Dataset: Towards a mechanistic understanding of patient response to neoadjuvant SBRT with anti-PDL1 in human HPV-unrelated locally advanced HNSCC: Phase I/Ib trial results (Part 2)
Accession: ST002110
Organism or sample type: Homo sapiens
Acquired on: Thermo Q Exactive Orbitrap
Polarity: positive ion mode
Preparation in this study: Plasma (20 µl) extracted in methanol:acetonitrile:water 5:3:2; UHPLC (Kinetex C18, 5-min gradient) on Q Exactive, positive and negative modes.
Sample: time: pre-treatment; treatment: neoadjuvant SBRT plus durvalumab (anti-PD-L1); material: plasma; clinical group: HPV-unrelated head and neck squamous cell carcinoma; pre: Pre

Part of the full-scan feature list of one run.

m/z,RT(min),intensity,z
226.035,3.63,2.0e3,-
505.309,3.63,1.6e3,-
111.522,3.63,5.4e3,-
617.475,3.63,4.8e3,-
172.975,3.63,3.3e3,-
140.082,3.64,8.8e4,1
179.093,3.64,4.5e4,1
536.165,3.64,3.0e4,1
122.071,3.64,2.6e4,-
136.087,3.64,2.5e4,-
557.094,3.64,1.8e4,1
161.082,3.64,1.6e4,-
215.983,3.64,1.4e4,-
610.183,3.64,1.3e4,-
611.184,3.64,9.6e3,-
149.082,3.64,9.2e3,-
108.055,3.64,8.2e3,-
175.098,3.64,7.8e3,-
148.087,3.64,7.4e3,-
217.979,3.64,7.3e3,-
134.071,3.64,7.1e3,-
612.182,3.64,7.1e3,1
135.079,3.64,6.9e3,-
147.066,3.64,6.8e3,-
165.077,3.64,5.6e3,-
188.093,3.64,5.1e3,-
218.103,3.64,4.8e3,-
123.055,3.64,4.7e3,-
193.108,3.64,4.6e3,-
154.097,3.64,4.5e3,-
177.113,3.64,4.1e3,-
87.055,3.64,4.1e3,-
150.103,3.64,3.9e3,-
202.109,3.64,3.8e3,-
153.090,3.64,3.5e3,-
219.976,3.64,3.2e3,-
140.996,3.64,2.7e3,-
173.082,3.64,2.6e3,-
548.360,3.64,2.6e3,-
814.627,3.64,2.5e3,-
112.063,3.64,2.5e3,-
783.067,3.64,2.4e3,-
732.609,3.64,2.3e3,-
184.133,3.64,2.3e3,-
763.595,3.64,2.3e3,-
82.052,3.64,2.3e3,-
725.528,3.64,2.2e3,-
118.050,3.64,1.8e3,-
100.039,3.65,5.6e3,-
150.066,3.65,4.1e3,-
121.063,3.65,3.8e3,-
541.120,3.65,1.6e3,-
227.015,3.65,1.1e3,-
81.045,3.66,1.1e5,1
113.071,3.66,7.7e4,1
85.040,3.66,2.0e4,-
98.071,3.66,1.7e4,-
72.044,3.66,8.8e3,-
76.039,3.66,5.6e3,-
75.055,3.66,3.4e3,-
94.052,3.66,2.3e3,-
91.006,3.66,2.2e3,-
82.945,3.67,6.5e4,-
71.060,3.67,1.3e4,-
84.057,3.67,1.0e4,-
68.050,3.67,6.0e3,-
539.163,3.67,3.7e3,-
159.076,3.67,2.9e3,-
751.544,3.67,2.6e3,-
746.603,3.67,1.6e3,-
98.961,3.67,1.6e3,-
744.552,3.69,3.0e3,-
104.107,3.70,2.6e4,-
776.232,3.70,8.9e3,1
840.525,3.70,8.6e3,-
359.240,3.70,6.7e3,-
90.072,3.70,6.1e3,-
839.513,3.70,5.8e3,-
867.543,3.70,4.8e3,-
604.311,3.70,3.6e3,-
766.536,3.70,2.9e3,-
774.541,3.70,2.8e3,-
862.509,3.70,2.8e3,-
215.125,3.70,2.4e3,-
162.113,3.70,2.2e3,-
629.233,3.71,8.5e3,-
65.019,3.71,5.9e3,-
585.270,3.72,2.2e4,1
179.933,3.72,1.9e4,-
181.930,3.72,1.2e4,-
163.001,3.72,9.2e3,-
130.095,3.72,3.8e3,-
584.262,3.72,3.5e3,-
864.520,3.72,3.3e3,-
102.128,3.73,3.9e5,1
74.096,3.73,3.0e5,1
89.068,3.73,1.8e5,-
121.974,3.73,1.6e5,1
82.945,3.73,1.5e5,-
138.906,3.73,4.8e4,-
